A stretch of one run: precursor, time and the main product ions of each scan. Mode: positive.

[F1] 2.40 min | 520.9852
mz           Height
115.0042     106
168.9783     123
185.0117     94
185.0479     111
186.9922     213
191.0221     147
213.0088     242
230.9811     999
237.0109     72
255.0172     192
266.9597     73
267.0283     59
317.0217     211
328.9591     360
360.9999     58
386.9908     58
404.9973     476
423.0116     370

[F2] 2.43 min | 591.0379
mz           Height
98.9737      295
113.0224     301
124.9891     418
127.0071     167
140.9860     332
185.0461     253
186.9929     690
230.9834     999
257.0005     300
317.0157     270
318.9979     340
326.9949     200
361.0048     222
399.0784     366
404.9999     535
423.0129     364
425.9604     194
494.9738     281

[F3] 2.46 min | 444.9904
mz           Height
85.0462      142
166.9617     118
178.9991     108
208.9724     208
210.9490     134
210.9658     120
214.9861     91
232.9930     100
234.9847     152
236.9673     96
252.9665     999
258.9810     189
260.9800     171
271.0242     141
278.9767     110
314.9513     132
340.9775     287
408.9391     90

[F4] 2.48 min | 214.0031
mz           Height
167.9968     202
181.9333     39
214.0033     999

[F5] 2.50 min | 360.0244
mz           Height
82.9772      80
124.9888     83
140.0014     48
164.9276     78
167.9976     999
168.9836     64
171.1454     75
194.0141     55
228.0175     128
243.8649     88
253.9568     53
254.0328     101
264.9651     37
277.9018     48
287.9442     78
305.9406     97
314.9369     35
323.8639     43

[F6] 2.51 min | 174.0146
mz           Height
128.9841     56
129.0152     65
139.0001     111
142.0022     31
143.8384     14
147.8574     19
156.1352     56
174.0136     999

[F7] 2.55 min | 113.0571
mz           Height
55.0539      430
62.9488      509
62.9820      675
63.0185      59
66.9876      600
68.9812      999
75.0014      615
76.9277      483
76.9952      209
80.9493      111
82.0883      126
84.9573      878
94.9731      471
96.0763      369

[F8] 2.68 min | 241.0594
mz           Height
61.0399      999
84.9594      102
124.9388     78
142.9446     70
163.1215     55
181.0260     460

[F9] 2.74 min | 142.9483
mz           Height
92.9010      279
96.9559      999
99.0019      280
110.9820     546
124.9399     148

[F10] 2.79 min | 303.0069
mz           Height
136.9273     37
140.9343     76
156.9825     96
158.9665     135
184.9801     999
202.9649     116
207.0237     56
214.1338     37
216.9258     37
219.0240     34
220.9633     65
228.9934     39
230.8997     98
243.9453     63
248.8793     86
252.9021     47
253.9129     64
256.8880     36

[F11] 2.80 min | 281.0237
mz           Height
62.9815      335
81.0212      52
136.9316     188
162.9971     999
178.8725     180
184.9788     255
195.0136     355
210.9227     88
212.9481     150
216.9243     215
217.0027     194
230.8548     231
230.9536     52
233.0292     127
234.9265     82
236.9605     104
242.8669     249
244.8781     179

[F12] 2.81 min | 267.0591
mz           Height
96.9949      234
118.9211     267
135.0190     920
140.1420     192
156.9832     425
177.0416     406
197.9207     354
198.8984     595
202.9631     473
220.0258     383
220.8828     999
220.9659     113
230.8521     213
231.0775     257
234.9143     204
237.1365     266
249.0472     299
267.0609     753

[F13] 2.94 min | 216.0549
mz           Height
56.9649      492
60.0786      194
80.9492      66
84.9606      461
108.0123     91
123.0205     109
124.0427     213
126.0608     167
147.9557     57
153.0220     999
170.0478     626
180.1417     181
186.8835     52
199.0238     35
206.9485     100
216.0531     281

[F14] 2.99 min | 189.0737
mz           Height
99.0531      21
100.9917     20
116.9990     20
120.9526     30
124.9905     50
125.0104     10
134.9401     24
143.0035     170
143.9634     9
152.9774     12
156.9797     43
158.9111     31
158.9774     18
170.9422     13
170.9976     22
171.0619     34
180.0268     66
189.0734     999

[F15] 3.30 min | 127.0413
mz           Height
62.9794      98
64.9980      161
75.0021      372
76.9280      352
76.9986      552
79.0132      747
84.0430      123
92.9929      309
94.8992      187
94.9751      74
95.0081      999
100.0417     244
104.9993     78
109.0232     439
109.0406     391
110.0237     348
110.9867     198
118.9194     74

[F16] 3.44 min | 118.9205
mz           Height
59.0736      50
68.9826      83
84.9594      60
86.9599      116
88.9617      51
90.9040      171
90.9525      37
90.9789      54
101.0089     999
102.9574     104
118.9217     422

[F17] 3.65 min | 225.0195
mz           Height
60.8970      11
178.9459     37
189.0409     105
189.7878     15
192.9396     295
193.0042     17
193.0410     113
206.8856     94
206.9447     74
215.9272     45
225.0209     999

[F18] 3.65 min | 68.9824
mz           Height
68.9834      842
68.9973      952
69.0454      999

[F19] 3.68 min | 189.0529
mz           Height
83.0129      207
84.9599      519
101.0583     667
102.9410     678
114.9158     205
120.9540     678
124.9912     273
126.9463     315
134.9439     329
140.9366     209
142.9457     408
145.0169     357
152.9035     999
152.9774     643
160.9185     492
170.8759     257
174.9687     274
184.9084     150

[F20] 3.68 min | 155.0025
mz           Height
64.9984      134
67.0525      48
76.9995      77
90.9045      226
90.9793      183
95.0085      686
98.9848      68
106.9510     72
111.0103     116
118.9206     500
119.0262     70
122.9292     216
122.9482     60
124.9679     70
136.9312     999
136.9742     70
137.1051     60
138.9007     67

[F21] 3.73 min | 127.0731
mz           Height
53.0376      317
75.0014      310
76.9268      33
76.9989      999
79.0135      354
90.9773      394
92.9901      119
95.0074      867
99.0429      404
109.0202     111
116.9351     474
127.0727     334

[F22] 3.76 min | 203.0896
mz           Height
82.9454      171
84.0786      108
106.9703     209
113.9683     117
116.9328     201
120.9526     143
122.9695     192
134.9421     240
152.9515     116
152.9807     889
154.9505     257
154.9884     153
160.9524     126
170.9752     161
170.9912     194
171.0636     999
184.9715     152
203.0880     184

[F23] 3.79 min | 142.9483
mz           Height
55.0175      17
82.9456      59
106.9551     35
107.0269     39
124.9467     50
124.9653     21
124.9957     59
125.0304     20
128.1651     16
141.0188     62
142.9483     999

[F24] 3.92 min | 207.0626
mz           Height
61.0381      270
80.9482      560
84.9582      945
92.9505      812
114.9674     464
114.9871     286
116.9933     323
120.0473     876
129.9255     408
134.9166     476
138.9624     298
140.9106     797
145.0320     484
150.9130     462
152.9758     448
156.9676     470
168.9906     999
174.9735     226

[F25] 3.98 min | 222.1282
mz           Height
84.9560      22
100.9893     93
114.0703     65
130.8912     93
134.9438     105
135.0825     160
172.9338     41
189.8616     35
190.9626     22
200.0584     32
222.1277     999

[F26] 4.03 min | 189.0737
mz           Height
53.0003      430
68.9972      130
83.0101      999
84.9578      240
85.0237      102
97.0263      90
112.0502     433
118.9638     100
129.0149     311
134.9410     195
140.9656     86
142.0611     328
143.0343     159
152.9806     371
156.9510     85
170.9411     90
171.0590     109
189.0715     157

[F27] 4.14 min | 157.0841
mz           Height
58.9580      342
74.9723      327
82.9957      347
102.9427     589
102.9685     80
106.0864     289
110.9770     346
111.0550     334
120.9525     110
138.9674     248
157.0841     999

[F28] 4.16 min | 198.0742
mz           Height
84.9552      148
88.0061      231
102.9390     97
106.0350     333
111.0624     217
116.0722     311
120.9536     632
121.0131     41
138.9627     128
144.9306     262
146.9038     498
146.9267     60
147.9612     999
147.9983     41
152.9043     253
166.9555     213
169.9024     240
180.8931     189

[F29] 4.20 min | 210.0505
mz           Height
61.9950      93
80.9475      68
84.9596      515
84.9884      21
119.0477     126
120.0750     60
130.0237     157
136.9297     150
138.9624     30
154.9307     40
163.9471     40
164.0143     78
165.8991     280
173.9734     131
191.9581     49
192.9366     126
210.0494     999

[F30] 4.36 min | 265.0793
mz           Height
61.0396      329
69.0679      639
80.9504      975
122.0709     323
130.9897     307
140.9209     567
149.0342     999
154.9353     343
165.8858     411
188.9051     197
196.8533     406
200.9037     503
205.0142     376
206.1110     393
208.9353     210
210.9324     433
213.9168     771
232.9243     377

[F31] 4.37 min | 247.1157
mz           Height
84.9601      261
86.0990      168
113.1051     118
136.9342     76
140.9189     77
152.8653     81
176.8898     117
180.8953     93
182.8743     153
185.8801     114
196.8568     75
196.8986     66
196.9836     103
201.0047     89
210.9991     78
215.0890     999
229.0679     67
247.1141     368

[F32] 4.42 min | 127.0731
mz           Height
64.9984      43
70.9780      32
75.0036      108
84.9606      101
90.9772      67
94.9735      92
95.0081      312
95.0500      82
107.0277     52
108.9538     64
109.0251     415
110.9503     144
117.9260     104
127.0745     999

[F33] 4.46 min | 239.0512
mz           Height
84.9607      131
112.9888     83
118.9858     468
135.0639     127
143.0417     999
144.0452     107
146.0980     88
161.0170     84
162.9026     109
176.9340     150
179.0176     105
188.9056     131
188.9428     87
189.9996     155
206.8888     113
207.9104     81
220.9023     98
220.9204     96

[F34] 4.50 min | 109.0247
mz           Height
58.9577      42
76.9289      425
76.9967      21
79.0125      322
79.9432      66
86.0009      70
89.0167      42
90.9801      504
92.9820      124
99.9711      62
109.0233     999

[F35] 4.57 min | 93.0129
mz           Height
62.9839      16
74.9295      80
75.0017      103
90.9981      13
93.0127      999

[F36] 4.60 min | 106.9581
mz           Height
74.9313      915
75.0014      409
77.0187      999
78.9977      42
88.9527      434
88.9889      167
89.0187      87
90.9417      82
93.9559      51
97.9566      306
106.9581     789

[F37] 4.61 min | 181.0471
mz           Height
83.0097      85
84.9599      999
88.9556      50
93.0119      226
111.9624     57
116.9311     95
116.9755     84
116.9986     50
120.9839     104
121.0051     93
133.0017     56
134.8923     120
134.9417     330
134.9880     44
136.8960     43
145.0332     79
158.9021     53
163.0171     46

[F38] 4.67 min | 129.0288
mz           Height
55.0523      28
74.9494      30
84.9597      273
85.0186      108
96.9477      81
97.0021      111
98.9707      25
100.9328     465
100.9914     150
110.9436     94
114.9528     158
129.0296     999

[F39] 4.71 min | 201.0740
mz           Height
74.0597      245
74.0852      12
80.9501      92
118.9164     70
124.9608     33
136.9294     66
140.9530     52
156.1408     41
168.9200     122
168.9686     9
201.0723     999

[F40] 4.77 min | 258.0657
mz           Height
84.9575      410
95.0468      284
98.0701      250
128.0014     679
137.9835     940
149.9239     249
156.0330     269
175.9445     292
176.0255     509
194.8571     346
196.0684     238
197.8770     682
200.0586     999
207.8707     657
210.0408     301
222.9147     306
226.9027     231
258.0649     850

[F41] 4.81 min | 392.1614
mz           Height
200.0582     82
212.9246     128
230.9077     86
241.0216     75
258.0661     999
259.0638     105
262.0934     132
278.8101     101
292.8558     175
335.8558     80
336.8620     186
342.8596     71
344.1346     150
356.1310     82
356.8094     80
374.1515     113
374.8324     87
392.1596     482

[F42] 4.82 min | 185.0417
mz           Height
77.0000      103
84.9604      137
90.9876      83
102.9510     75
104.9569     76
106.9745     83
120.9533     466
121.0023     61
122.9697     111
134.9413     73
136.9847     999
148.9583     102
152.9776     217
154.9927     55
166.9381     54
166.9581     190
166.9945     467
185.0407     57

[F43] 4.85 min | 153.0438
mz           Height
56.9665      403
60.9864      164
75.0020      132
84.9601      121
88.9061      125
88.9536      847
90.9923      193
93.0119      131
102.9438     153
102.9977     252
104.9584     558
105.0105     330
107.0293     289
120.9528     596
120.9682     308
122.9703     999
127.9236     307
136.9363     184

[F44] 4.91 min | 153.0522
mz           Height
55.0542      318
74.9980      178
83.0090      292
84.9597      374
88.9526      984
88.9837      162
90.9967      302
93.0128      174
102.9422     366
103.0104     170
104.9592     999
105.0084     226
118.9374     382
120.9523     268
121.0071     446
122.9682     349
124.9384     188
135.0275     221

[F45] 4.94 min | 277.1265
mz           Height
58.9613      124
84.9597      263
124.9911     130
129.9664     83
134.9415     87
137.9992     70
145.0173     200
151.1144     121
188.9300     181
212.8906     145
226.9023     122
226.9158     72
227.9113     84
230.9274     80
231.0522     119
245.1031     343
259.1163     731
277.1261     999

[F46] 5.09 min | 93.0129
mz           Height
60.9517      50
75.0012      213
76.9266      20
84.9601      18
93.0129      999

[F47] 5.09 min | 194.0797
mz           Height
60.0815      132
61.0408      24
140.0142     9
165.9118     68
165.9332     12
165.9647     5
176.0340     90
178.9550     19
194.0796     999

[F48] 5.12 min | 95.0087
mz           Height
62.9486      51
64.9959      44
76.9969      40
86.0196      12
92.9925      196
95.0088      999

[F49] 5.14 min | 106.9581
mz           Height
74.9317      999
75.0024      152
77.0177      419
78.9235      79
78.9827      73
88.9519      136
89.0175      120
97.9574      157
106.9560     611

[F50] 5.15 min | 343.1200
mz           Height
112.9897     33
115.0047     61
171.0317     64
173.0493     366
190.0484     31
209.0260     999
249.1011     48
281.0283     31
283.0282     41
292.8633     46
307.1049     51
307.1433     340

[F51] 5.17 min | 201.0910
mz           Height
84.9598      109
106.9789     43
118.9209     94
136.9303     999
140.9533     75
147.9162     68
150.9599     33
152.9611     48
167.8821     50
168.9567     127
168.9940     32
182.9284     33
201.0889     31

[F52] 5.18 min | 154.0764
mz           Height
90.9784      70
117.9667     154
121.9758     40
122.9275     407
122.9706     17
123.0045     293
123.1402     38
135.9375     338
144.1356     15
144.9973     413
145.0468     13
146.0432     56
154.0780     999

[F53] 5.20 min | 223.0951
mz           Height
84.0781      322
84.9601      999
114.9664     195
116.9873     276
125.0217     577
130.0080     171
133.0446     142
152.9781     296
156.9426     210
158.9215     252
160.9177     635
161.0769     185
172.9319     787
177.0404     264
190.9067     183
190.9478     385
205.8780     642
223.0942     960

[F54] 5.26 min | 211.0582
mz           Height
70.9814      226
84.9599      999
121.0217     258
146.9371     201
160.9748     240
164.9380     228
166.9105     69
172.9306     118
174.8970     367
175.0070     89
176.0350     186
178.8828     111
178.9527     254
179.0387     163
180.9942     381
192.9415     116
193.0668     351
211.0609     548

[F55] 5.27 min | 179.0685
mz           Height
60.9562      120
60.9847      307
80.9916      151
84.9668      353
86.9526      318
88.9978      141
101.0052     157
102.0397     216
116.9310     105
117.0285     100
120.0786     102
131.0077     999
132.9061     379
143.0452     192
146.9394     153
160.9381     228
160.9711     132
161.0167     120

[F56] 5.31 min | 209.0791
mz           Height
83.0205      579
84.9604      891
100.0752     160
104.9933     365
111.0030     236
112.9877     308
115.0145     768
128.9421     999
128.9693     578
164.1080     158
165.0749     331
171.0309     493
172.9375     518
172.9528     611
173.0460     184
177.0133     271
190.9737     839
209.0766     691

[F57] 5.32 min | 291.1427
mz           Height
146.0236     80
154.9935     56
157.0848     66
173.0509     166
194.9067     105
212.9169     69
214.9151     171
222.8875     58
222.9980     121
240.8784     75
244.9031     50
244.9937     91
245.9414     85
246.8712     64
257.8854     133
259.1155     999
259.8801     52
291.1402     226

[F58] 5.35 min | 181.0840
mz           Height
72.9837      152
76.9279      87
78.9997      194
79.0536      134
84.9603      999
93.0118      72
116.9325     332
116.9930     147
123.0422     320
133.0065     125
134.9428     653
135.0265     101
144.9640     221
148.9998     103
150.9604     192
162.9340     127
162.9693     111
181.0854     402

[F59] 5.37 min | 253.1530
mz           Height
84.9560      239
113.0613     297
120.0809     355
123.0288     222
136.9329     449
164.9451     267
170.9341     158
175.8963     165
188.9148     203
189.8836     149
199.9026     234
204.9143     231
206.9795     200
220.9321     296
225.8868     325
234.9094     197
234.9314     426
253.1517     999

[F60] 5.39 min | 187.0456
mz           Height
61.0386      79
68.9816      128
74.9284      103
84.9588      179
97.0492      245
108.9699     87
109.0643     101
111.0928     113
122.9519     148
124.9620     135
132.9001     112
136.9317     999
136.9750     94
138.9810     658
154.9773     87
168.9028     100
168.9916     73
169.0159     72

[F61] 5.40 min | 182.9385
mz           Height
77.0369      83
84.9605      378
86.9535      58
108.9844     140
118.9202     88
132.9021     114
136.9312     999
137.1406     56
145.9763     53
146.9569     162
151.0329     313
154.9742     77
164.9666     93
165.0515     320
166.9106     185
167.0273     31
167.0913     35
182.9355     752

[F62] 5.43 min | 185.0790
mz           Height
54.9850      112
74.9298      302
102.9399     179
105.9215     232
106.9736     186
120.9553     467
120.9951     159
122.9701     787
123.0123     376
135.0196     108
136.9169     127
136.9846     999
152.9047     241
152.9796     660
154.9792     141
166.9993     733
167.0648     112
180.8955     126

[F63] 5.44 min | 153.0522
mz           Height
84.9566      308
90.9956      409
93.0112      203
104.9567     614
105.0098     114
107.0485     248
120.9558     999
120.9830     213
121.0032     379
122.9677     374
135.0258     192

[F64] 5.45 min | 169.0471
mz           Height
76.9277      50
79.0505      30
106.9963     55
118.9211     371
119.0086     330
122.9492     63
133.0241     117
136.9313     999
138.9854     58
139.0503     63
151.0081     77

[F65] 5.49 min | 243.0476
mz           Height
84.9604      999
132.9033     183
134.9085     255
151.0065     150
152.8700     108
161.9319     257
161.9548     73
166.9422     159
190.9357     278
196.9106     317
197.0474     216
206.8997     139
206.9240     192
206.9502     314
206.9702     227
210.9095     203
224.9107     215
243.0464     515

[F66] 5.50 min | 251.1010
mz           Height
74.9314      598
76.9274      609
92.9757      805
129.0058     790
140.9827     748
148.9831     543
166.0497     597
172.9588     776
182.9057     493
187.9183     855
191.8678     693
200.9290     999
201.2109     615
202.9369     590
204.9091     925
205.8856     676
218.9313     770
236.8501     477

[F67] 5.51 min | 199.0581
mz           Height
69.0676      178
84.9599      820
97.0970      239
120.9545     999
122.9692     299
136.9300     178
136.9847     263
138.9615     309
148.9564     300
150.9629     545
150.9769     288
150.9978     147
152.9053     304
155.0272     183
166.9605     605
177.8986     235
180.9095     307
180.9771     289

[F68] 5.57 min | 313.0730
mz           Height
145.0196     71
189.0438     163
230.9647     36
233.0694     404
277.0965     999

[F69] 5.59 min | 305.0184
mz           Height
84.9951      117
113.0675     48
124.9886     43
129.0256     49
150.9711     405
154.9996     86
169.0173     387
179.0030     57
197.0122     999
198.9920     109
215.0235     50
223.9096     53
238.9232     32
252.8741     42
261.1302     35
268.9144     63
274.1732     52
287.1275     664

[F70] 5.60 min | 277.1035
mz           Height
113.9703     127
127.0061     208
129.1002     79
139.0051     83
145.0168     329
150.9685     153
169.0163     397
171.0316     81
179.0019     69
189.0424     386
198.9118     112
198.9931     106
199.0155     102
226.9065     254
233.0706     999
241.9368     76
259.1133     587
277.1018     196

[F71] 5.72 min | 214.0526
mz           Height
55.9344      184
59.0723      195
74.9340      104
84.9604      506
109.0612     159
136.9300     999
140.9194     410
151.9226     210
163.9594     90
164.0152     128
164.9621     321
165.9763     113
169.8882     117
172.1099     205
177.9768     158
179.9173     300
181.9343     117
195.9891     314

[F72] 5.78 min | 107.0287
mz           Height
59.0075      242
74.9313      826
75.0019      999
77.0182      72
78.9219      57
88.9515      60
89.0199      79

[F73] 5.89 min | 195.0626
mz           Height
57.0706      266
72.9840      173
84.9601      999
86.9541      201
119.0094     70
124.9045     131
133.0030     358
134.0592     183
136.0455     114
140.9237     84
144.9581     84
147.0206     62
148.9559     196
149.1294     77
162.9352     89
174.8727     53
177.0317     199
195.0611     53

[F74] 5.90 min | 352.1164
mz           Height
57.0323      100
82.9780      60
160.9533     108
176.9555     547
187.0675     120
203.9991     559
214.1240     69
222.0107     648
223.8739     72
236.0242     178
251.0853     59
278.0327     53
278.0766     98
293.0419     244
307.0521     131
314.1625     56
334.0984     164
352.1175     999

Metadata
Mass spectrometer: 6545 Q-TOF LC/MS
This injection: run type: pooled QC
Dataset: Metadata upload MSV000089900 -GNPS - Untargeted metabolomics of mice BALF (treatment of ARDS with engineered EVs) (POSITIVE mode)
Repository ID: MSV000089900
